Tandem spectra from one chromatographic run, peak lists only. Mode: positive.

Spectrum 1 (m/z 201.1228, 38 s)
82.026(13);85.042(15);86.096(66);98.038(17);98.060(11);99.061(13);110.071(9);114.037(9);114.094(16);122.070(11);
125.066(11);128.107(30);130.066(10);144.055(11);145.938(12);153.103(12);156.099(11);160.042(9);166.055(12);168.035(14);
170.064(9);173.126(100);174.127(11);176.962(12);178.032(9);183.110(9);184.953(9);201.120(97)

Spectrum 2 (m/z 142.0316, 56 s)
75.020(18);81.031(13);90.947(10);97.971(8);98.004(7);98.988(16);99.028(12);100.941(8);101.018(56);106.942(13);
109.047(16);112.955(10);113.964(19);117.052(9);118.944(9);124.011(10);125.024(11);125.073(12);126.045(18);131.973(22);
142.030(100)

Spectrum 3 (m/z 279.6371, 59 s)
84.079(8);103.060(8);107.048(15);110.071(10);111.073(10);114.094(10);120.080(80);125.049(10);136.076(100);137.079(11);
138.064(10);151.098(8);161.059(8);165.050(15);166.114(9);182.081(13);196.114(10);197.099(32);201.142(8);214.131(30);
218.138(9);219.116(15);235.109(14);244.166(15);256.173(9);260.134(9);261.114(11);278.111(10)

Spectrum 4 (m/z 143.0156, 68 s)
79.051(9);84.961(6);85.009(9);86.094(7);86.990(6);87.028(8);90.946(10);105.035(6);110.069(8);114.953(7);
118.940(8);118.968(12);125.020(6);125.961(7);125.988(8);128.018(10);130.035(11);130.960(4);133.940(6);136.951(6);
139.979(10);140.987(9);143.014(100)

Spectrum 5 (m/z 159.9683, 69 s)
85.012(6);90.949(15);97.968(8);102.061(6);113.095(5);113.966(6);115.022(5);126.990(10);128.948(9);130.955(5);
132.078(3);135.945(7);138.101(8);141.019(6);143.015(100);143.075(5);145.939(7);146.078(8);146.961(4);150.020(6);
159.965(6)

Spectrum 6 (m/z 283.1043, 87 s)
84.959(9);86.096(20);103.048(7);110.064(9);113.071(7);114.050(13);120.078(8);130.089(9);131.066(10);141.104(10);
170.056(8);177.109(9);184.071(8);185.024(7);187.078(7);190.020(7);193.059(9);197.129(9);202.098(8);207.084(7);
218.131(13);227.038(11);231.111(7);241.108(10);253.161(11);259.183(9);261.115(10);283.106(100)

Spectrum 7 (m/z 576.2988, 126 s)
101.070(18);110.069(49);120.045(32);120.079(46);129.102(21);148.041(17);155.093(34);166.055(20);189.081(24);209.095(23);
213.124(24);217.129(42);218.126(20);229.149(25);235.118(21);245.128(18);266.122(36);314.170(100);315.148(20);315.163(20);
331.164(21);350.139(40);376.188(36);419.720(51);428.200(31);468.244(20);573.311(18);576.293(98)

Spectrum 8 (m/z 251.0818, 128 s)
83.054(10);86.093(25);110.068(27);120.066(5);129.100(29);131.067(6);147.112(6);150.066(7);159.080(7);165.085(9);
168.066(12);172.044(10);176.046(9);181.106(6);197.121(9);206.075(6);224.169(11);234.173(10);238.135(10);251.085(100)

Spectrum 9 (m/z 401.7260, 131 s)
84.045(5);84.080(42);86.095(4);101.071(4);115.087(3);129.101(19);130.048(10);136.075(24);147.076(31);155.118(5);
181.131(9);182.130(4);183.109(3);183.148(7);200.136(4);227.101(18);233.128(9);244.128(100);245.131(10);247.141(3);
261.122(9);266.169(4);271.213(3);281.195(6);282.188(3);299.208(27);300.210(3);396.261(15)

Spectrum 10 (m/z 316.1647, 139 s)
84.082(3);86.094(8);104.052(24);112.086(15);115.086(3);120.079(5);129.100(7);139.087(2);140.081(4);141.101(6);
153.065(2);157.107(5);183.123(20);183.148(5);188.094(22);195.075(6);200.149(19);201.152(3);202.089(4);209.101(2);
213.086(11);227.112(8);229.154(38);230.158(4);255.110(9);272.135(100);273.137(11);292.164(4)

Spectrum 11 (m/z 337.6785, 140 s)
84.044(6);86.095(3);101.070(3);110.069(3);120.079(4);129.101(2);130.049(19);136.075(15);143.117(70);144.120(5);
147.076(25);148.079(3);166.094(3);171.112(15);227.102(12);233.128(19);234.130(4);244.128(100);245.131(12);246.134(2);
261.123(12);262.126(2);268.164(4)

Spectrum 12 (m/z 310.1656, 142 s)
84.080(18);101.106(4);104.051(74);105.055(4);106.047(4);120.079(10);129.102(13);130.085(9);147.112(15);181.095(3);
199.115(3);201.103(2);206.102(2);217.132(15);226.153(11);229.100(2);244.164(100);245.130(12);245.163(16);246.129(4);
251.117(2);279.115(2);286.166(8);300.172(3);310.165(3)

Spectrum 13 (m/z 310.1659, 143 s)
84.080(19);101.107(2);103.051(2);104.052(79);105.053(3);106.047(3);110.070(4);120.080(18);121.083(3);129.100(16);
130.084(7);136.077(2);147.112(14);181.095(3);199.115(3);201.103(3);217.132(20);218.133(2);226.154(9);229.095(2);
244.164(100);245.164(14);286.164(11);300.168(4);310.167(5)

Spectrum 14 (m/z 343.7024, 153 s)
86.096(4);112.087(14);113.070(2);120.079(9);127.086(9);142.097(31);154.096(2);155.080(9);156.094(19);157.107(6);
169.108(17);183.148(5);186.134(13);197.103(9);214.129(36);215.131(3);216.132(2);217.133(5);229.154(100);230.157(12);
310.196(3);311.182(10)

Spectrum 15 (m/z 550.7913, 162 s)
86.096(3);116.070(4);120.080(6);127.086(4);133.060(6);136.074(28);137.078(3);155.081(18);183.148(10);213.086(8);
217.133(13);218.136(2);230.113(100);231.115(10);233.128(2);235.143(17);236.146(3);240.170(3);245.128(10);252.133(4);
263.138(10);337.222(14);338.225(3);360.192(4);365.217(16);366.221(3);399.201(3)

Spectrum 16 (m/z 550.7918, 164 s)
86.095(5);116.070(4);120.080(6);127.085(5);133.060(5);136.075(33);155.081(18);183.148(9);213.086(10);215.138(2);
217.133(15);230.113(100);231.114(10);235.144(17);236.146(3);240.169(3);245.128(8);252.133(4);263.138(8);337.223(12);
338.224(2);360.192(4);365.217(19);366.220(4);399.199(4)

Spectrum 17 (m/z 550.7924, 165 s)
84.043(5);86.096(19);116.068(7);120.080(15);127.085(7);133.058(4);136.075(47);155.081(24);169.131(4);183.147(15);
213.088(9);215.139(9);217.133(21);229.153(4);230.113(100);231.101(16);233.135(4);235.144(16);236.144(5);245.127(8);
252.134(7);263.139(13);268.168(4);337.221(17);338.226(6);365.217(22);366.223(5);399.200(5)

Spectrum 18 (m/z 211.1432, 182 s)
84.968(8);86.095(36);87.101(3);91.056(4);98.060(18);102.095(6);114.096(8);122.092(4);128.077(9);133.065(6);
136.094(6);138.130(13);140.119(4);153.159(5);154.074(5);158.039(7);164.104(5);169.074(3);183.143(9);185.995(7);
186.048(3);195.121(4);197.073(3);201.143(4);206.046(6);211.146(100)

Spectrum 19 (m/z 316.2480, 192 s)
83.016(7);85.028(81);86.032(6);93.067(9);132.067(8);132.100(14);144.100(13);149.056(13);156.111(6);158.136(5);
168.083(6);192.032(6);195.132(7);198.150(7);201.009(10);202.108(6);228.177(7);253.138(9);256.038(7);257.183(10);
258.178(9);266.036(7);270.124(6);271.071(6);271.125(6);310.097(5);314.202(16);316.244(100)

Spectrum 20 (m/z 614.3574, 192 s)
86.095(33);87.098(10);112.090(5);120.079(12);149.078(5);183.147(35);184.150(11);202.095(5);207.082(6);211.146(15);
230.111(4);245.182(9);262.154(7);301.166(5);313.143(4);324.221(6);337.128(4);342.187(9);342.238(100);343.242(19);
370.182(26);371.181(6);372.182(4);455.264(6);483.228(5);483.264(12);575.036(5);596.349(8)

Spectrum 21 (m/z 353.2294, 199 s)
107.047(11);124.049(11);141.071(14);150.131(12);158.091(11);160.011(13);162.038(12);163.058(12);186.113(14);223.172(15);
246.114(16);252.123(12);257.023(14);260.094(12);269.111(12);270.122(12);289.105(12);304.202(12);307.163(12);309.820(12);
313.115(12);315.046(14);315.156(11);317.185(12);318.196(12);328.116(14);351.177(24);353.228(100)

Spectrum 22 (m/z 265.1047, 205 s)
82.074(4);115.044(6);119.017(5);123.115(6);153.053(6);154.065(3);160.071(5);161.004(6);170.078(14);181.107(8);
185.112(6);191.112(8);193.060(5);204.102(7);213.115(4);215.125(8);217.134(11);224.115(7);229.051(8);231.055(7);
233.130(26);237.170(6);238.123(5);242.134(36);251.140(20);252.142(8);254.142(18);265.106(100)

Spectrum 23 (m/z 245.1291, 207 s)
109.025(15);120.077(9);130.085(11);132.101(13);133.991(10);148.090(10);154.080(21);170.991(10);181.158(17);183.065(18);
185.042(13);187.089(17);191.064(8);197.135(10);199.126(12);201.142(10);202.119(10);217.135(9);219.096(17);221.029(15);
223.143(6);226.144(9);237.016(11);243.066(14);245.131(100)

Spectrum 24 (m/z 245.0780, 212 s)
74.932(32);91.052(27);99.980(30);120.079(100);139.047(20);143.062(29);148.085(14);153.061(32);155.071(24);160.996(20);
172.111(28);176.093(22);186.103(30);186.990(33);188.083(26);197.134(23);199.120(26);201.100(27);215.095(33);217.134(19);
222.110(23);232.043(33);243.103(34)

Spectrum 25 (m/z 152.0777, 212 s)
81.022(32);108.945(21);109.102(34);110.062(24);113.015(17);114.037(37);126.048(24);129.060(59);131.969(28);133.054(29);
135.119(28);138.064(100);143.887(32);146.029(29)

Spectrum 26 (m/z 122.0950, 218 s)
79.055(7);105.069(100);106.072(18);122.097(25)

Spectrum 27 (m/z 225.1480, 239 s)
95.092(5);101.944(5);109.028(6);115.037(7);128.948(7);143.106(7);143.989(7);145.065(11);160.971(5);166.982(4);
183.096(6);185.092(6);200.983(9);205.955(6);207.141(7);212.144(11);225.150(100)

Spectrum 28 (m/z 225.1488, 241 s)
86.096(22);109.100(12);119.061(5);121.105(11);123.054(7);129.023(8);139.034(9);142.975(16);143.084(6);147.048(7);
149.950(13);163.006(16);165.085(10);170.963(7);171.004(9);173.097(16);199.181(21);202.011(7);204.039(6);206.061(9);
207.929(10);211.142(9);217.052(4);222.044(14);225.148(100)

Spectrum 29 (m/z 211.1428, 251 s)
84.958(7);86.093(15);98.063(10);108.914(4);110.998(5);114.091(8);119.039(6);127.083(8);140.138(7);141.959(6);
151.153(7);151.979(7);153.857(4);154.073(12);164.002(10);164.069(7);172.026(6);183.018(7);183.140(6);185.102(6);
193.082(5);201.005(8);208.058(7);211.141(100)

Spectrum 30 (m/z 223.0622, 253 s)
85.963(10);86.096(10);130.069(21);137.005(14);139.137(10);144.088(13);149.017(17);149.063(17);151.028(9);156.974(15);
163.042(19);174.990(15);180.980(14);186.033(18);190.992(11);194.090(20);195.995(11);196.953(10);196.986(15);205.201(13);
207.025(28);207.142(29);207.172(14);208.031(17);208.962(12);209.010(17);214.990(14);223.066(100)

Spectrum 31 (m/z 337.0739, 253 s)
84.957(7);162.983(9);179.058(8);211.143(10);211.771(8);221.114(13);228.019(9);228.045(7);235.174(8);240.881(8);
244.168(10);246.148(8);246.971(8);268.875(10);269.101(10);272.995(7);273.052(7);275.281(10);281.104(12);289.161(11);
299.107(8);310.144(8);311.865(7);327.046(7);331.121(12);335.204(7);335.232(7);337.074(100)

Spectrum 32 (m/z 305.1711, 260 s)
81.069(8);91.052(13);96.091(7);173.013(9);192.984(4);196.945(14);209.010(6);213.236(15);214.242(7);218.936(8);
240.913(9);243.025(4);264.995(7);268.951(10);271.154(7);285.098(6);303.140(7);303.202(8);305.174(100)

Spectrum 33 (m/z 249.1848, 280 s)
133.064(11);137.066(5);139.107(4);155.978(6);158.993(7);172.896(4);193.118(23);194.111(5);197.013(6);205.000(5);
237.023(6);249.187(100)

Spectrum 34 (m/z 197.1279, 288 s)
99.078(7);102.968(5);111.045(9);115.940(6);117.970(6);124.104(9);133.958(7);151.084(5);151.977(10);154.071(9);
174.972(5);176.018(10);176.978(11);182.089(7);191.945(5);194.031(11);197.130(100)

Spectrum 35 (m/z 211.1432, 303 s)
84.958(4);86.094(12);98.059(28);114.094(5);124.086(6);138.121(5);143.998(3);153.024(5);154.070(4);167.157(6);
185.152(4);192.121(5);199.065(7);206.027(5);211.141(100)

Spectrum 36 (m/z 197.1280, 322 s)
74.932(5);107.948(10);111.063(4);125.117(5);134.937(6);136.073(5);151.980(5);155.025(8);168.074(11);197.126(100)

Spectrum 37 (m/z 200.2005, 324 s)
80.949(9);84.080(6);111.118(10);114.949(7);123.088(9);178.036(13);200.203(100)

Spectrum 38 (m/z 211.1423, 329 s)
84.958(7);86.096(18);114.090(6);137.054(8);138.124(7);146.924(5);147.942(6);154.079(8);185.061(4);186.024(5);
211.141(100)

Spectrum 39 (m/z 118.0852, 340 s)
78.923(12);94.943(21);118.084(100)

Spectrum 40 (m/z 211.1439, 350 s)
86.058(8);86.093(7);98.061(10);123.092(3);135.117(8);154.074(5);155.090(7);155.133(3);159.990(6);167.155(10);
193.126(7);211.141(100)

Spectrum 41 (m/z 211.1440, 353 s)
84.073(7);84.962(7);86.094(11);98.061(14);136.896(4);138.124(8);153.066(5);155.150(11);183.150(6);185.985(5);
211.146(100)

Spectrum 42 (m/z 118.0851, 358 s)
76.933(7);94.941(14);95.941(6);96.988(4);118.086(100)

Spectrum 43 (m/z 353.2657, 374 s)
75.026(10);86.096(15);98.974(11);117.070(10);168.176(12);168.984(12);177.158(8);207.058(14);259.144(13);266.036(13);
293.171(6);305.109(7);306.048(10);313.291(10);317.168(13);331.117(13);331.297(7);351.221(20);353.263(100)

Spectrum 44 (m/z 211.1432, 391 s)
86.093(5);98.060(6);110.103(5);124.074(7);149.054(5);173.015(5);183.146(5);211.141(100)

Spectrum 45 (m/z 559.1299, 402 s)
147.059(3);157.890(2);217.127(3);223.067(2);225.043(7);226.038(7);227.027(3);265.023(2);268.093(2);269.230(2);
283.048(3);284.028(2);285.033(2);286.014(2);299.060(2);300.062(3);301.055(5);301.214(2);304.056(2);355.068(2);
357.071(5);371.105(4);373.094(3);378.865(2);393.133(3);517.125(3);525.367(3);559.130(100)

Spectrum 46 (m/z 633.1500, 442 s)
115.027(4);152.019(5);171.025(4);175.892(4);195.086(4);202.928(4);210.887(4);211.014(4);223.062(4);224.083(4);
225.044(7);226.048(7);237.111(4);248.999(5);259.014(4);267.006(5);272.989(5);285.025(3);299.071(7);301.052(4);
357.067(11);361.022(4);373.093(5);374.103(4);378.916(5);417.240(4);420.938(3);633.148(100)

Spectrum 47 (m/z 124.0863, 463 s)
84.942(5);124.085(100)

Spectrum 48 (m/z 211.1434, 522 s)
86.099(4);90.979(6);98.058(13);114.089(6);129.086(4);152.134(8);154.067(4);165.117(3);167.151(5);184.145(4);
186.011(4);211.141(100)

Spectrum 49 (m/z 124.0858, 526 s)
83.059(11);84.036(4);124.086(100)

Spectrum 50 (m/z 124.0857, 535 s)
83.057(5);106.070(9);108.978(4);124.086(100)

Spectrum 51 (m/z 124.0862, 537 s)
106.071(8);124.086(100)

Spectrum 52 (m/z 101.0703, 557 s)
99.006(14);101.071(100)

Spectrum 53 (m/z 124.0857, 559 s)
93.958(4);106.073(7);107.076(3);116.974(5);124.087(100)

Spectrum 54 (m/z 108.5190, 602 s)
82.999(3);86.006(13);87.005(100);88.006(11);88.081(3);92.947(3);95.011(2);96.010(75);97.009(18);98.017(4);
99.019(4);99.948(3);105.015(10);106.016(15)

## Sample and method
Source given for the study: Homo sapiens
Instrument: maXis
Study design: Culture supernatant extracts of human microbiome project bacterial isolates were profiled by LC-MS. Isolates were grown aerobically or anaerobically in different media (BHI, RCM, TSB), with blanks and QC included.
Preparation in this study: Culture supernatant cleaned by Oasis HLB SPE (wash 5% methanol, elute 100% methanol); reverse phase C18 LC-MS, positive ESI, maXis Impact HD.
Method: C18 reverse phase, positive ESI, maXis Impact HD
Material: culture supernatant
Strain: Propionibacterium acnes HL037PA2
Extract: SPE, 100% methanol elution
Medium: reinforced clostridial medium
Setting: anaerobic
Dataset: HMP cultures full set
